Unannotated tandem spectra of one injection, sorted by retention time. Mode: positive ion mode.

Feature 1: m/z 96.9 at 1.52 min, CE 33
68.9 <5>
97.0 <100>

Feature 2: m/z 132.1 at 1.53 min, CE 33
85.9 <100>
131.9 <4>

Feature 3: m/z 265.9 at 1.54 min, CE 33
86.0 <4>
89.0 <4>
132.1 <69>
135.0 <100>
153.4 <3>
175.8 <24>
190.0 <10>
200.8 <3>
201.7 <2>
206.2 <2>
216.1 <2>
219.2 <7>
221.4 <9>
222.3 <4>
223.9 <2>
233.0 <3>
234.0 <24>
237.2 <3>
247.2 <28>
248.1 <12>
249.2 <9>
251.2 <5>
252.2 <8>
257.6 <5>

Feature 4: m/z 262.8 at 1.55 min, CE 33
84.0 <4>
85.9 <3>
115.0 <21>
131.9 <18>
132.8 <6>
149.1 <3>
172.9 <37>
179.1 <6>
185.0 <4>
186.5 <6>
187.1 <34>
205.2 <16>
213.0 <2>
217.2 <7>
219.2 <25>
220.3 <7>
227.2 <3>
230.9 <100>
234.7 <2>
244.2 <4>
245.2 <15>
246.3 <2>
249.0 <14>

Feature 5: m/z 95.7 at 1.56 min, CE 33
94.9 <100>
96.0 <71>

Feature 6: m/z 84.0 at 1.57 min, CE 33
83.9 <100>

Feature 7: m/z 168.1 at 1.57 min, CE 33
151.0 <100>

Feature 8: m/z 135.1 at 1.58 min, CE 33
88.9 <100>
135.1 <6>

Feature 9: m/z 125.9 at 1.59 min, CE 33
108.9 <100>
126.0 <12>

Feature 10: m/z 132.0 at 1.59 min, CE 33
85.9 <100>
131.9 <19>

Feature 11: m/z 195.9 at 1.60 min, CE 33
163.0 <12>
163.8 <100>
177.1 <4>
178.1 <5>
179.0 <3>
181.7 <4>

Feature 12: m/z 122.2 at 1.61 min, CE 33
60.9 <1>
93.0 <2>
102.9 <1>
103.9 <1>
104.9 <4>
122.1 <100>

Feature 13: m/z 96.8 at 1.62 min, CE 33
95.9 <58>
97.0 <100>

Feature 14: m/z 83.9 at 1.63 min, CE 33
83.8 <100>

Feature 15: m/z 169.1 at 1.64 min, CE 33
123.1 <26>
141.0 <6>
150.1 <2>
151.2 <8>
152.1 <100>

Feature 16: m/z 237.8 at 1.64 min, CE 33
72.0 <34>
128.9 <6>
129.9 <4>
147.1 <19>
185.0 <46>
186.1 <4>
213.0 <100>
214.2 <11>
219.1 <3>
220.0 <6>
221.1 <4>
226.2 <5>
228.9 <4>

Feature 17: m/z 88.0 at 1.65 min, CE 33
70.9 <1>
88.0 <100>

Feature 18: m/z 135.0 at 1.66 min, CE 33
88.9 <100>
135.0 <12>

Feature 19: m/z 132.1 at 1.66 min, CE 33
85.9 <100>
112.9 <5>
113.8 <5>
131.9 <46>

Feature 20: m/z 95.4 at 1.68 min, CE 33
67.0 <100>

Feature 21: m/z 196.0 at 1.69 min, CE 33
163.1 <13>
163.9 <100>
177.0 <5>
178.0 <6>
179.1 <3>
181.8 <5>

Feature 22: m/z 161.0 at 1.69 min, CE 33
87.0 <4>
88.1 <45>
105.9 <7>
106.9 <25>
115.0 <2>
118.0 <4>
128.8 <6>
129.9 <5>
131.8 <11>
133.0 <5>
142.0 <6>
143.0 <11>
144.0 <100>
161.0 <11>

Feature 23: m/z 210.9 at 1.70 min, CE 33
88.0 <14>
135.2 <3>
164.1 <7>
165.2 <3>
166.1 <8>
174.9 <15>
177.8 <100>
179.1 <5>
183.0 <2>
192.3 <13>
193.0 <86>
194.0 <8>
195.7 <8>

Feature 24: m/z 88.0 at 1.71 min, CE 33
71.0 <1>
88.0 <100>

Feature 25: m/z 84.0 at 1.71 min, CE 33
82.8 <5>
83.8 <100>

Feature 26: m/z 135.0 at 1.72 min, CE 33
88.5 <6>
89.1 <100>
107.0 <2>
134.9 <16>

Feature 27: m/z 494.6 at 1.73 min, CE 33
174.0 <4>
209.2 <4>
226.0 <26>
227.2 <5>
244.2 <12>
289.2 <4>
330.9 <6>
381.5 <6>
392.7 <32>
398.4 <62>
399.3 <9>
425.0 <72>
425.9 <6>
431.0 <39>
431.9 <4>
436.9 <100>
471.8 <5>
472.6 <5>
474.0 <5>
476.9 <8>
477.7 <4>
478.7 <7>
479.9 <9>
480.6 <47>
481.6 <6>
482.8 <50>
485.3 <10>
486.4 <6>

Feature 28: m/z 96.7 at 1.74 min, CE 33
95.9 <47>
96.9 <100>

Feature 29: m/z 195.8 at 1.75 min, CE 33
153.0 <11>
163.1 <18>
163.9 <100>
177.0 <5>
178.0 <6>
179.1 <2>
181.8 <4>

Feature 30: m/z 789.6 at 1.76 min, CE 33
267.1 <5>
285.1 <26>
391.5 <8>
447.4 <6>
448.3 <2>
609.8 <5>
627.5 <30>
628.5 <8>
706.5 <100>
707.6 <25>
732.5 <79>
733.6 <29>
746.7 <20>
747.6 <7>
758.7 <9>
759.7 <6>
771.3 <5>
772.1 <4>

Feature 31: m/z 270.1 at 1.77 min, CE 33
253.0 <100>

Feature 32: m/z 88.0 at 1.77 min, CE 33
88.0 <100>

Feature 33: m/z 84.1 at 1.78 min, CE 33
82.9 <1>
83.8 <100>

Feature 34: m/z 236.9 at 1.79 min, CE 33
88.0 <2>
106.0 <12>
159.1 <7>
163.0 <8>
176.2 <3>
177.2 <3>
190.0 <4>
193.0 <3>
199.9 <2>
205.1 <2>
207.2 <2>
218.1 <13>
219.1 <17>
220.0 <100>

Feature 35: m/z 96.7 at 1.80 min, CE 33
67.9 <1>
69.0 <1>
79.1 <1>
94.9 <1>
96.8 <100>

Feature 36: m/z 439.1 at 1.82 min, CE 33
174.0 <11>
220.0 <100>

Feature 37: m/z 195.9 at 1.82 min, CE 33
163.0 <11>
164.0 <100>
177.1 <4>
178.1 <5>
179.1 <2>
181.8 <5>

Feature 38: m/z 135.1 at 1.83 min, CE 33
88.9 <100>
106.9 <2>
135.0 <19>

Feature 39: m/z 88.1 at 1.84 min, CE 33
71.0 <1>
87.9 <100>

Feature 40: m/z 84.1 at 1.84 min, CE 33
83.9 <100>

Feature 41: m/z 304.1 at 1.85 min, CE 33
111.2 <2>
199.1 <18>
229.1 <3>
285.0 <2>
286.8 <100>

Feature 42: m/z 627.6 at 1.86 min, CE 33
188.1 <10>
193.2 <10>
201.3 <3>
211.0 <10>
219.1 <100>
220.2 <10>
267.2 <4>
285.2 <11>
391.5 <6>
447.4 <6>
464.9 <4>
465.6 <9>
544.4 <77>
545.4 <21>
570.4 <93>
571.4 <25>
584.6 <22>
585.5 <5>
596.7 <4>
609.6 <10>
610.6 <2>

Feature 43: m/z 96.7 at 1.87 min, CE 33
69.0 <1>
96.9 <100>

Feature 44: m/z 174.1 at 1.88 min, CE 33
126.1 <9>
127.0 <53>
128.1 <100>
156.1 <4>
157.1 <5>

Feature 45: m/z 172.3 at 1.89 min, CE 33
124.0 <3>
125.0 <23>
126.0 <87>
127.0 <100>
154.0 <3>
155.0 <6>
155.9 <5>

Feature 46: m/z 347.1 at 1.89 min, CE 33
127.1 <5>
128.1 <5>
172.3 <7>
173.2 <94>
174.1 <100>
175.2 <5>

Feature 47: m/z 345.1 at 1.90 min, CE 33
125.0 <3>
125.9 <6>
127.0 <5>
128.0 <3>
171.1 <52>
172.1 <100>
173.1 <100>
174.0 <68>

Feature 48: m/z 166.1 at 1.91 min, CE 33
120.0 <100>
149.0 <5>

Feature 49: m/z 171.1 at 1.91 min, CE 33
124.0 <28>
125.0 <100>
126.1 <40>
153.0 <4>
154.0 <5>

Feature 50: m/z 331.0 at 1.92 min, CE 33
119.9 <9>
166.0 <100>

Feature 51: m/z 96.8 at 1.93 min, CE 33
96.0 <75>
96.9 <100>

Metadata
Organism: Nicotiana tabacum
Run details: method: LC-MS positive ion mode, Thermo LTQ; material: leaf; strain: White Burley
Data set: M-CMV infected Nicotiana tabacum
